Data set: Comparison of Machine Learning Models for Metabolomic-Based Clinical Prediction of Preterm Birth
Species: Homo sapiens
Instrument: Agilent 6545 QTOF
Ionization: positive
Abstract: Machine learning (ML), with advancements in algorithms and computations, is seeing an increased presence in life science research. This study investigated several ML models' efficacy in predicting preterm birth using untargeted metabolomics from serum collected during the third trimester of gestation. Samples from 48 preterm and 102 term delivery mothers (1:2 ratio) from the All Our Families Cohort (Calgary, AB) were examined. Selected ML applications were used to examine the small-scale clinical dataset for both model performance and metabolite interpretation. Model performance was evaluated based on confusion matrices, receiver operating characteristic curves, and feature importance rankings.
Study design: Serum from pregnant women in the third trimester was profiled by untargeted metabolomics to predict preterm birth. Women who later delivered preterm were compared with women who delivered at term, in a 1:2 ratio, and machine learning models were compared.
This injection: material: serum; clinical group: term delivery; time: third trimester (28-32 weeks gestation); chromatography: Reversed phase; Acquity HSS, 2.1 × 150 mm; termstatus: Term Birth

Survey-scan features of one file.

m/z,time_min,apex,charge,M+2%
96.520,3.57,1.9e3,-,-
226.016,3.57,1.4e3,-,-
210.043,3.57,1.4e3,-,-
291.135,3.57,1.3e3,-,-
305.096,3.58,5.3e3,1,-
299.145,3.58,5.2e3,1,-
113.059,3.58,4.8e3,1,-
150.043,3.58,3.3e3,2,-
126.091,3.58,2.7e3,-,-
261.064,3.58,1.8e3,-,-
103.590,3.58,1.3e3,-,-
193.045,3.58,1.1e3,-,-
56.049,3.58,1.0e3,-,-
240.158,3.58,8.6e2,-,-
180.099,3.58,4.9e3,-,-
582.297,3.58,2.7e3,1,-
97.991,3.58,1.0e3,-,-
95.049,3.58,9.7e2,-,-
195.149,3.58,8.8e2,-,-
215.022,3.58,8.1e2,-,-
319.162,3.59,3.4e3,1,-
148.112,3.59,3.2e3,1,-
543.289,3.59,2.4e3,-,-
298.126,3.59,9.8e2,-,-
188.164,3.59,8.6e2,-,-
56.964,3.59,7.9e2,-,-
545.292,3.59,2.9e3,-,-
165.138,3.59,2.6e3,1,-
180.063,3.59,1.6e3,-,-
259.114,3.60,2.4e3,1,-
200.127,3.60,2.4e3,-,-
243.119,3.60,2.1e3,-,-
617.313,3.60,2.1e3,1,-
235.062,3.60,1.2e3,-,-
158.117,3.61,2.1e3,-,-
222.080,3.61,9.4e2,-,-
263.079,3.61,1.7e3,1,-
379.183,3.61,1.5e3,1,-
159.065,3.61,1.2e3,-,-
154.084,3.61,1.2e3,-,-
